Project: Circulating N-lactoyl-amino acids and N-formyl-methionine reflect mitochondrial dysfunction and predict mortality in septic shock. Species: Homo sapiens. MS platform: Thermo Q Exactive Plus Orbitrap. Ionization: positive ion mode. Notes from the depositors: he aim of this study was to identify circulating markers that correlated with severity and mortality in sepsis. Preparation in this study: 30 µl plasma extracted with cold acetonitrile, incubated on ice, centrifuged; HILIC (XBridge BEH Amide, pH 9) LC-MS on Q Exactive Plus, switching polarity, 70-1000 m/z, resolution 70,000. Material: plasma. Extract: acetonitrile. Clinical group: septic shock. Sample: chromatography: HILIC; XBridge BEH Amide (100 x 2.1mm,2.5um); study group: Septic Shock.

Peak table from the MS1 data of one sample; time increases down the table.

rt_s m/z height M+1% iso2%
152 327.168 4.4e5 15 -
152 167.079 7.5e4 - -
152 453.209 5.6e4 - -
152 167.154 5.1e4 - -
152 202.053 4.9e4 - -
153 345.126 8.7e5 19 5
153 288.119 1.2e5 - -
153 382.258 7.9e4 - -
153 267.127 6.7e4 - -
153 527.238 6.3e4 - -
153 509.142 5.2e4 - -
153 393.209 4.8e4 - -
155 302.232 3.0e5 - -
155 384.274 2.8e5 - -
155 336.216 1.6e5 - -
155 192.086 1.1e5 - -
155 511.202 1.0e5 35 -
155 387.293 8.1e4 - -
155 284.093 6.7e4 - -
155 190.086 4.9e4 - -
156 102.066 6.3e5 - -
156 150.058 5.7e5 - -
156 305.157 2.5e5 14 -
156 158.092 1.0e5 - -
156 154.086 5.3e4 - -
156 431.202 4.7e4 - -
157 312.217 9.2e5 19 -
157 172.040 8.5e5 5 4
157 234.043 4.4e5 8 -
157 127.087 1.2e5 - -
157 137.060 1.2e5 - -
157 85.028 8.6e4 - -
157 283.140 7.2e4 - -
157 188.014 5.8e4 - -
157 283.175 5.4e4 - -
158 86.060 7.7e5 6 -
158 90.037 6.5e4 - -
160 763.314 8.6e4 33 -
160 582.096 5.1e4 - -
161 374.196 7.8e5 24 4
161 150.058 5.5e5 - -
161 181.108 3.8e5 9 -
161 391.136 2.3e5 20 -
161 211.119 2.1e5 - -
161 343.132 1.5e5 - -
161 407.110 1.2e5 18 -
161 293.139 1.2e5 - -
161 390.166 1.1e5 24 -
161 785.296 1.1e5 37 -
161 291.253 9.7e4 - -
161 256.025 8.5e4 - -
161 113.071 8.0e4 - -
161 180.088 7.2e4 - -
162 334.131 7.1e5 - -
162 116.071 2.6e5 - -
162 314.141 2.4e5 20 -
162 356.243 1.8e5 21 -
162 99.055 1.8e5 - -
162 431.107 1.3e5 - -
162 85.028 1.1e5 - -
162 807.278 1.1e5 - -
162 290.230 6.3e4 - -
162 301.220 6.3e4 - -
162 330.227 6.1e4 - -
162 122.027 6.0e4 - -
162 132.048 4.7e4 - -
163 139.098 8.8e4 - -
164 358.258 4.4e5 19 -
164 168.090 1.5e5 - -
164 267.077 8.7e4 - -
164 282.120 6.1e4 - -
166 415.133 4.0e5 25 -
166 289.220 3.9e5 - -
166 300.217 2.6e5 - -
166 512.334 1.7e5 - -
166 335.135 1.0e5 - -
166 245.096 5.4e4 - -
167 235.119 7.3e5 12 -
167 142.061 1.4e5 - -
167 162.076 9.9e4 - -
168 102.055 6.9e5 4 -
168 648.976 7.3e4 - -
168 212.103 7.1e4 - -
168 231.141 6.4e4 - -
168 140.082 6.0e4 - -
168 325.152 4.7e4 - -
169 248.168 2.5e5 11 -
169 234.085 6.9e4 - -
169 123.016 5.5e4 - -
172 647.973 2.8e5 - -
172 232.064 1.1e5 - -
172 329.218 9.0e4 - -
172 272.168 8.3e4 - -
172 452.156 7.1e4 - -
172 386.124 6.7e4 - -
172 101.071 6.3e4 - -
172 258.109 5.1e4 - -
173 183.074 1.9e5 - -
173 309.121 1.6e5 - -
173 143.081 1.5e5 - -
